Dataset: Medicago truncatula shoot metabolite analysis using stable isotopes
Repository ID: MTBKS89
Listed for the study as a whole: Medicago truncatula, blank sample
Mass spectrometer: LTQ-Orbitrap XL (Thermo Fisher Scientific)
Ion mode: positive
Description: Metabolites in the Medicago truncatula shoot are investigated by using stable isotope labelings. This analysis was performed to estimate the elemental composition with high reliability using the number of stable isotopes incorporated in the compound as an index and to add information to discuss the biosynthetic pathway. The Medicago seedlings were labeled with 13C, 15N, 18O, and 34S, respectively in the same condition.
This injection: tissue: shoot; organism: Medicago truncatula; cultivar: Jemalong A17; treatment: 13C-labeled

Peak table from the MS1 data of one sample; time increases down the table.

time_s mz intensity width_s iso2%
780 334.144 6.7e5 8 -
794 331.133 8.8e5 8 -
794 330.631 8.7e5 8 -
794 330.130 7.1e5 8 -
821 221.092 3.8e6 9 1
821 203.082 1.1e6 9 -
828 312.121 6.0e6 8 4
828 311.118 1.3e6 8 -
845 251.120 8.6e5 10 -
847 250.117 6.8e5 10 -
893 314.155 9.0e5 9 -
908 175.117 1.2e6 6 -
912 167.090 2.0e6 7 11
913 120.081 4.1e6 6 2
913 171.103 3.8e6 4 -
913 127.104 1.7e6 4 -
913 128.108 1.6e6 8 -
913 126.101 1.3e6 4 -
914 166.086 3.7e7 7 2
914 174.113 1.8e7 8 -
914 175.117 1.4e7 7 -
914 173.110 1.4e7 7 -
914 172.107 8.2e6 7 -
914 170.100 1.8e6 8 4
914 169.097 9.2e5 7 -
914 125.098 7.3e5 8 -
916 120.081 4.3e6 6 2
916 171.103 3.6e6 8 -
916 126.101 1.4e6 8 -
917 166.087 2.5e7 9 2
917 323.088 1.8e6 12 -
929 200.092 1.3e6 10 -
942 355.151 6.7e5 8 -
948 228.145 1.1e6 9 -
948 220.118 1.1e6 9 -
948 227.142 9.0e5 9 -
948 229.148 8.6e5 9 -
948 226.138 7.7e5 9 -
948 221.122 7.0e5 9 -
953 221.092 1.5e6 20 1
955 294.194 1.2e6 9 -
955 293.190 1.1e6 9 -
955 295.197 7.2e5 9 -
955 292.187 7.0e5 11 -
980 401.132 6.5e6 6 5
980 348.233 4.3e6 10 1
980 400.128 4.0e6 6 -
980 347.229 4.0e6 12 -
980 320.201 2.8e6 8 2
980 319.198 2.8e6 8 -
980 399.125 2.5e6 6 -
980 135.102 2.3e6 6 -
980 325.157 2.2e6 10 2
980 324.153 2.0e6 10 -
980 346.226 2.0e6 12 -
980 318.195 1.5e6 8 -
980 398.122 1.1e6 6 -
980 323.150 1.0e6 10 -
1000 340.114 8.4e5 10 -
1000 305.077 7.9e5 10 -
1047 333.168 3.8e6 10 -
1047 334.172 3.3e6 10 -
1047 332.165 3.0e6 10 -
1047 335.175 2.1e6 10 3
1047 331.162 1.7e6 10 -
1047 338.124 9.8e5 10 -
1047 339.127 9.0e5 10 -
1047 337.121 8.0e5 10 -
1047 330.159 7.5e5 10 -
1047 648.303 6.9e5 6 -
1067 188.071 3.4e6 5 -
1067 358.175 9.2e5 8 -
1067 357.171 8.3e5 8 -
1067 359.178 7.0e5 8 -
1070 214.128 5.2e6 5 -
1071 205.097 4.7e7 8 1
1071 188.071 1.1e7 7 1
1071 215.131 5.3e6 8 -
1071 213.124 3.8e6 8 -
1071 216.134 2.9e6 8 -
1071 409.188 2.7e6 7 3
1071 212.121 2.2e6 8 -
1071 211.118 1.2e6 8 -
1071 198.105 1.0e6 7 -
1071 197.101 9.9e5 8 -
1071 196.098 8.0e5 8 -
1071 210.114 7.9e5 8 -
1071 419.221 6.8e5 7 -
1072 583.319 1.3e6 7 -
1072 582.315 1.2e6 7 -
1072 584.322 1.1e6 7 -
1072 581.312 7.7e5 7 -
1084 277.166 4.6e6 10 2
1118 347.184 9.2e5 11 -
1118 348.188 8.2e5 11 -
1118 346.181 7.3e5 11 -
1120 307.177 7.7e5 8 4
1144 449.189 1.3e7 9 -
1144 448.185 1.3e7 9 -
1144 450.192 9.7e6 9 2
